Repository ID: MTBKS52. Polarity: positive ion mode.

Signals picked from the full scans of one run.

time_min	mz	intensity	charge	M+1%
14.76	744.421	2.7e1	-	-
14.76	468.273	2.2e1	-	-
14.76	622.613	2.0e1	-	-
14.76	141.983	5.2e1	-	-
14.76	550.517	2.0e1	-	-
14.77	508.475	2.4e1	-	-
14.77	594.590	2.1e1	-	-
14.78	673.428	3.9e1	1	54
14.78	559.398	2.2e1	-	-
14.78	674.641	2.1e1	-	-
14.78	727.466	2.0e1	-	-
14.79	354.335	5.2e1	-	-
14.79	455.222	2.9e1	-	-
14.79	691.444	2.5e1	-	-
14.79	520.485	2.4e1	-	-
14.79	767.445	2.4e1	-	-
14.79	100.010	2.2e1	-	-
14.79	596.614	2.0e1	-	-
14.80	639.124	3.7e1	-	-
14.80	270.597	2.5e1	-	-
14.80	632.605	2.4e1	-	-
14.80	868.556	2.3e1	-	-
14.80	528.429	2.2e1	-	-
14.81	454.221	6.0e1	-	-
14.81	689.473	4.1e1	-	-
14.81	599.396	2.9e1	-	-
14.81	671.470	2.2e1	-	-
14.81	562.526	2.1e1	-	-
14.82	509.416	7.9e1	-	-
14.82	314.277	7.1e1	-	-
14.82	243.881	6.0e1	-	-
14.82	527.431	3.2e1	-	-
14.82	270.095	7.7e1	-	-
14.82	578.554	2.9e1	-	-
14.82	506.473	2.4e1	-	-
14.82	594.598	2.4e1	-	-
14.82	608.620	2.2e1	-	-
14.82	466.441	2.0e1	-	-
14.83	449.259	6.6e1	-	-
14.83	304.972	3.6e1	-	-
14.83	969.552	2.8e1	-	-
14.83	564.548	2.2e1	-	-
14.84	113.012	3.9e1	-	-
14.85	542.196	4.8e1	-	-
14.85	967.553	2.9e1	-	-
14.85	592.576	2.7e1	-	-
14.86	641.113	3.0e1	-	-
14.86	608.609	2.8e1	-	-
14.86	498.487	2.4e1	-	-
14.87	540.538	2.5e1	-	-
14.87	483.262	2.4e1	-	-
14.87	508.265	7.2e1	-	-
14.87	989.539	3.3e1	1	36
14.87	496.488	3.0e1	-	-
14.87	145.956	2.8e1	-	-
14.87	568.573	2.1e1	-	-
14.88	284.910	4.0e1	-	-
14.88	271.098	3.2e1	-	-
14.88	550.523	3.2e1	-	-
14.88	529.252	2.9e1	-	-
14.89	508.474	3.4e1	-	-
14.89	510.504	3.0e1	-	-
14.89	468.277	2.8e1	-	-
14.90	482.464	2.3e1	-	-
14.91	314.272	7.9e1	-	-
14.91	566.559	3.5e1	-	-
14.91	538.517	2.6e1	-	-
14.91	610.622	2.1e1	-	-
14.92	223.989	2.9e1	-	-
14.92	527.240	2.1e1	-	-
14.93	604.577	2.4e1	-	-
14.93	536.511	3.7e1	-	-
14.93	590.564	2.5e1	-	-
14.93	486.287	2.2e1	-	-
14.93	636.631	2.2e1	-	-
14.93	482.456	2.1e1	-	-
14.94	639.138	2.8e1	-	-
14.94	691.455	2.0e1	-	-
14.94	768.449	2.0e1	-	-
14.95	969.565	3.4e1	-	-
14.95	534.496	3.2e1	-	-
14.95	526.526	3.2e1	-	-
14.95	540.544	3.0e1	-	-
14.95	560.520	2.3e1	-	-
14.96	140.995	6.4e1	-	-
14.96	101.070	3.3e1	-	-
14.96	576.544	2.5e1	-	-
14.96	624.640	2.5e1	-	-
14.96	532.479	2.3e1	-	-
14.97	467.271	8.6e1	1	25
14.97	509.274	3.3e1	-	-
14.97	540.193	2.8e1	-	-
14.97	429.263	2.7e1	-	-
14.97	399.388	2.3e1	-	-
14.97	506.469	2.3e1	-	-
14.97	539.536	2.3e1	-	-
14.98	302.977	8.1e1	-	-
14.98	616.406	3.5e1	-	-
14.98	536.519	3.5e1	-	-
14.98	562.532	3.0e1	-	-
